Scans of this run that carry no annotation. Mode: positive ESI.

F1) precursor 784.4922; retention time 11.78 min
strong (>30%): 784.4878
medium (5-30%): 124.0873 305.2503 325.2129 361.2758 439.2216 504.2478 599.5035 600.5121 641.5156 642.5192
weak (<5%): 167.9804 185.9900 601.5163

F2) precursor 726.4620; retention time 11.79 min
strong (>30%): 685.4364 686.4397
medium (5-30%): 687.4432

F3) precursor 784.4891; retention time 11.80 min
strong (>30%): 784.4869
medium (5-30%): 124.0878 167.9793 305.2487 325.2121 361.2742 439.2230 504.2505 599.5038 600.5086 641.5137 642.5181
weak (<5%): 185.9901 263.2318

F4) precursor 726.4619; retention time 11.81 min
strong (>30%): 685.4364 686.4415
medium (5-30%): 687.4417

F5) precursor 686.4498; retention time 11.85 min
strong (>30%): 686.4503
medium (5-30%): 671.1221

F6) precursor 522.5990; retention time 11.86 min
strong (>30%): 522.5979
weak (<5%): 381.3320

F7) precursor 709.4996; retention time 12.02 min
strong (>30%): 641.5110 642.5173
medium (5-30%): 643.5168 705.7910 706.1320 706.4642 706.8078
weak (<5%): 707.1310

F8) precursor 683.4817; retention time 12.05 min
strong (>30%): 615.4962 616.4981
medium (5-30%): 617.5049

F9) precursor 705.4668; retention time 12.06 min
strong (>30%): 641.5112 705.4626
medium (5-30%): 561.4918 641.4296 642.5116
weak (<5%): 562.5000

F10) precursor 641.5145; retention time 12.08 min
strong (>30%): 641.5104
medium (5-30%): 639.4265

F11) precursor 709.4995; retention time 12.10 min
strong (>30%): 641.5145 642.5146
medium (5-30%): 643.5212 706.4670
weak (<5%): 90.9791 339.2921 705.7908 706.1432

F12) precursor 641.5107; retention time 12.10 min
strong (>30%): 641.5133
weak (<5%): 641.4469

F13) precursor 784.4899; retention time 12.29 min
strong (>30%): 784.4860
medium (5-30%): 167.9786 185.9916 305.2473 325.2127 439.2199 504.2438 599.4967 600.5088 641.5112 642.5153
weak (<5%): 263.2366 505.2463 741.4483

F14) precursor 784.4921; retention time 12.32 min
strong (>30%): 784.4858
medium (5-30%): 167.9808 185.9919 305.2484 325.2098 439.2215 504.2477 599.5035 600.5096 641.5144 642.5218
weak (<5%): 361.2759 461.2035 741.4434

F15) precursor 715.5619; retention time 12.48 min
strong (>30%): 435.3238 715.5649
medium (5-30%): 436.3292 573.4857

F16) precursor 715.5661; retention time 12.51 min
strong (>30%): 435.3235 715.5620
medium (5-30%): 303.2309 436.3309 573.4866
weak (<5%): 285.2587

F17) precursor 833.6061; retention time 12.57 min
strong (>30%): 833.6068
weak (<5%): 742.4649 743.4424

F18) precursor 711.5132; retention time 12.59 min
strong (>30%): 643.5281 644.5284
medium (5-30%): 645.5349
weak (<5%): 90.9766 226.9570 643.4327

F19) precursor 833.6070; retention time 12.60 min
strong (>30%): 833.6064
weak (<5%): 743.4559

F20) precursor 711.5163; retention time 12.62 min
strong (>30%): 643.5282 644.5308
medium (5-30%): 90.9780 573.4876 645.5333
weak (<5%): 327.2328 643.4273 644.4628

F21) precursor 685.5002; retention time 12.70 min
strong (>30%): 617.5125 618.5178
medium (5-30%): 90.9792 619.5182
weak (<5%): 361.2727

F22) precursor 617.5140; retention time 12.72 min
strong (>30%): 617.5116
medium (5-30%): 477.9871 540.0006 558.0222 615.5846

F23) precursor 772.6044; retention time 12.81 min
strong (>30%): 704.6173 705.6191
medium (5-30%): 706.6261 726.5977

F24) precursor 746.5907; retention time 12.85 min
strong (>30%): 678.6003 679.6044
medium (5-30%): 680.6075
weak (<5%): 681.6121 700.5793

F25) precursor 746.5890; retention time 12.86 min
strong (>30%): 678.5995 679.6049
medium (5-30%): 680.6143
weak (<5%): 700.5912

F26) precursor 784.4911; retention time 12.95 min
strong (>30%): 784.4886
medium (5-30%): 325.2164 337.2799 350.2771 439.2234 504.2483 599.5080 600.5053 641.5195 642.5183
weak (<5%): 185.9907 361.2751 601.5071

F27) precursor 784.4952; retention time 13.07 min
strong (>30%): 599.5051 600.5089 784.4879
medium (5-30%): 167.9811 263.2368 305.2494 337.2722 350.2735 361.2760 439.2212 504.2487 601.5119 641.5147 642.5168

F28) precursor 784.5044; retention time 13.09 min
strong (>30%): 599.5053 600.5079
medium (5-30%): 263.2382 305.2494 337.2747 350.2695 361.2739 601.5112 641.5149 642.5208
weak (<5%): 123.1171 351.2743 504.2439 643.5143

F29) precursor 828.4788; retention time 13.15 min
strong (>30%): 741.4449 742.4490 828.4780
medium (5-30%): 461.2050 462.2082 743.4500 826.4958
weak (<5%): 142.9495 226.9529 229.9818 641.5066 758.4698 782.4794

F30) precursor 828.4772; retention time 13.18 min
strong (>30%): 741.4442 742.4479 828.4766
medium (5-30%): 184.0743 361.2699 461.2065 599.5038 600.5054 641.5121 642.5264 743.4521 826.4816
weak (<5%): 229.9753 741.3030

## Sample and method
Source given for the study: food metagenome
Acquired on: maXis
Study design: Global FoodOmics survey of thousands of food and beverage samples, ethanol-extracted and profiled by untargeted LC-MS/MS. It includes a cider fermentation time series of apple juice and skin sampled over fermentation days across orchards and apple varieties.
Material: food
Extract: ethanol-water
Method: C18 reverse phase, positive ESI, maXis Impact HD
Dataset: GFOP - Food - Plate1-26;28
Keywords: Food, Global FoodOmics, GFOP, Beverage
